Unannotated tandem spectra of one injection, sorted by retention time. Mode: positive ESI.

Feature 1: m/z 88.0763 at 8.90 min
m/z 70.066  27, 72.046  4, 72.082  16, 88.077  100.

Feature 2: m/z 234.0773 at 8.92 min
m/z 112.074  23, 144.994  93, 234.078  100.

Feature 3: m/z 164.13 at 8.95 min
m/z 62.983  3, 88.107  7, 101.009  5, 102.092  4, 119.020  25, 119.980  5, 120.103  10, 124.025  5, 137.030  9, 142.036  86, 148.128  8, 158.964  3, 160.046  15, 164.129  100.

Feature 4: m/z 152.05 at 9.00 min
m/z 58.066  13, 59.074  13, 79.917  1, 134.061  2, 152.048  100.

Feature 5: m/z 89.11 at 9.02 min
m/z 70.066  28, 71.070  4, 72.045  17, 72.082  100.

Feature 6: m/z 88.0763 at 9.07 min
m/z 70.066  30, 72.045  3, 72.082  16, 72.999  1, 88.077  100.

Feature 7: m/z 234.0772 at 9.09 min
m/z 112.074  26, 144.994  94, 234.078  100.

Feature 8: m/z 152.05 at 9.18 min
m/z 58.066  15, 59.074  21, 85.019  2, 134.061  4, 152.048  100.

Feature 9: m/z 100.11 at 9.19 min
m/z 55.055  32, 56.051  3, 56.966  46, 58.030  3, 59.062  100, 71.953  29, 83.087  83, 84.090  4, 100.113  26.

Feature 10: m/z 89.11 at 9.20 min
m/z 70.066  30, 71.070  5, 72.045  19, 72.082  100, 73.085  3.

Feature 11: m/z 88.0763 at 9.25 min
m/z 70.066  30, 71.069  1, 72.045  4, 72.082  15, 88.077  100.

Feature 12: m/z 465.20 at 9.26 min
m/z 102.045  1, 110.085  1, 119.951  1, 169.993  1, 313.341  1, 379.174  2, 407.191  3, 465.195  100.

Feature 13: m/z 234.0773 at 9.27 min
m/z 112.074  20, 144.994  88, 234.078  100.

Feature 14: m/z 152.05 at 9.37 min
m/z 56.919  1, 58.066  14, 59.074  17, 87.098  2, 134.061  2, 152.048  100.

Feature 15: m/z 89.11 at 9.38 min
m/z 70.066  35, 71.070  5, 72.045  25, 72.082  100.

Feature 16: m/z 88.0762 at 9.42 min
m/z 68.051  1, 70.066  29, 72.045  4, 72.082  16, 88.077  100.

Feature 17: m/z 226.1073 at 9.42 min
m/z 60.046  100, 90.056  12, 107.050  3, 114.962  5, 226.109  26.

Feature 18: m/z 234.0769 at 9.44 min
m/z 112.074  21, 144.994  87, 234.078  100.

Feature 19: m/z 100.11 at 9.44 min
m/z 55.055  37, 56.966  43, 59.062  98, 60.046  5, 71.953  28, 83.087  100, 100.113  33.

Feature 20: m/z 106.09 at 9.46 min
m/z 70.066  70, 88.077  100, 89.080  5, 106.087  85.

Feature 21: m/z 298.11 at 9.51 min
m/z 130.939  6, 136.062  100, 187.002  20, 239.088  10, 274.976  17, 292.987  7.

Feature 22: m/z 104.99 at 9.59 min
m/z 70.066  77, 88.077  100.

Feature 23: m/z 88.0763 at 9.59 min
m/z 70.066  31, 71.069  1, 72.045  3, 72.082  12, 88.077  100.

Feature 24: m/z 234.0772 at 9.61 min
m/z 103.040  6, 112.074  24, 144.994  96, 234.078  100.

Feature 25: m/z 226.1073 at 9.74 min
m/z 60.046  100, 90.056  11, 100.113  4, 107.050  5, 114.962  6, 208.099  3, 226.110  29.

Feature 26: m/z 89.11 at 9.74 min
m/z 70.066  41, 71.070  6, 72.046  20, 72.082  100.

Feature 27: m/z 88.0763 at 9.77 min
m/z 70.066  30, 72.045  3, 72.082  12, 88.077  100.

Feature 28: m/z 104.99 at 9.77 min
m/z 58.066  3, 60.082  3, 70.066  75, 88.077  100.

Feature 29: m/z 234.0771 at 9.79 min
m/z 112.074  22, 144.994  94, 234.078  100.

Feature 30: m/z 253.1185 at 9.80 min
m/z 63.055  1, 69.035  4, 69.046  2, 98.985  38, 117.066  3, 118.947  1, 173.061  2, 176.991  3, 197.118  2, 213.269  2, 235.109  3, 253.120  100.

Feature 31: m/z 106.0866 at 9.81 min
m/z 70.066  75, 88.077  100, 106.087  88.

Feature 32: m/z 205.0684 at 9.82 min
m/z 57.071  10, 116.054  11, 142.036  13, 149.024  100, 150.027  6, 163.969  7, 181.980  5, 205.069  35.

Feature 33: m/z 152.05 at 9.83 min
m/z 58.066  14, 59.074  16, 70.036  2, 89.061  2, 104.960  2, 130.146  2, 134.060  4, 135.045  10, 152.048  100.

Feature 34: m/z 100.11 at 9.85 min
m/z 55.055  45, 56.966  33, 58.030  4, 59.062  100, 60.046  3, 71.953  24, 72.045  3, 72.082  3, 83.087  93, 84.090  3, 100.113  28.

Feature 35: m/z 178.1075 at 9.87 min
m/z 88.023  19, 88.077  5, 114.092  9, 132.103  75, 149.024  6, 178.108  100.

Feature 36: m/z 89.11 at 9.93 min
m/z 70.066  38, 71.070  4, 72.045  21, 72.082  100.

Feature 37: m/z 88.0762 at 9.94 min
m/z 70.066  32, 72.046  3, 72.082  11, 88.077  100.

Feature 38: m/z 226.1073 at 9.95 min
m/z 60.046  100, 90.056  10, 114.962  8, 226.110  24.

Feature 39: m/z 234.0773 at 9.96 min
m/z 112.074  21, 144.994  93, 234.078  100.

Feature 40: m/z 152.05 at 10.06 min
m/z 52.989  1, 58.066  12, 59.074  17, 134.060  2, 136.861  2, 152.048  100.

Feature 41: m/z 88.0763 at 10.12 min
m/z 70.066  31, 72.045  3, 72.082  11, 88.077  100.

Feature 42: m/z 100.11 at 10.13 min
m/z 55.055  33, 56.966  33, 59.062  100, 71.953  15, 72.045  11, 72.082  4, 83.087  72, 100.113  26.

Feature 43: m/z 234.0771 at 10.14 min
m/z 112.074  25, 144.994  96, 234.078  100.

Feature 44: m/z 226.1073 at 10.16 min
m/z 60.046  100, 90.056  12, 107.050  4, 114.962  12, 226.109  30.

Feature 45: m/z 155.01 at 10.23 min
m/z 57.035  12, 98.985  100, 155.011  20.

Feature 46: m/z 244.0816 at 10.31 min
m/z 84.045  5, 97.029  35, 130.051  100, 142.050  5, 180.066  24, 226.071  64, 227.133  9, 244.083  14.

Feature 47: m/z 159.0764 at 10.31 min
m/z 56.051  3, 58.066  3, 70.030  7, 76.929  18, 85.077  6, 100.077  3, 102.056  13, 112.077  6, 114.056  25, 131.082  100, 142.051  15, 159.077  14.

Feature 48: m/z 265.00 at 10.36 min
m/z 103.040  5, 223.978  40, 241.989  100, 256.004  29.

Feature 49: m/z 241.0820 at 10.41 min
m/z 60.046  4, 84.045  100, 85.066  24, 103.077  4, 129.067  6, 130.051  40, 167.082  4, 195.077  3, 223.071  8, 241.083  41.

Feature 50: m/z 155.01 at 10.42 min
m/z 57.035  10, 95.061  10, 98.985  100, 155.011  21.

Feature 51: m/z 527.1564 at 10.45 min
m/z 95.050  2, 122.884  1, 275.071  2, 277.087  2, 293.082  9, 303.066  6, 307.098  8, 309.114  2, 313.816  1, 321.077  15, 335.092  11, 337.849  1, 339.089  5, 353.104  35, 370.109  2, 371.114  18, 477.120  3, 495.132  9, 509.149  9, 527.157  100.

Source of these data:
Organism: Pseudomonas_sp
MS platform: Q Exactive
Preparation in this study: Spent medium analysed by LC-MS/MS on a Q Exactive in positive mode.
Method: Q Exactive, positive mode, LC-MS/MS
Strain: URHB0015
Material: spent medium
Treatment: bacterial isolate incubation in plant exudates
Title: Avena isolates exudates uptake
Keywords: Avena, isolates, exudates, uptake
Accession: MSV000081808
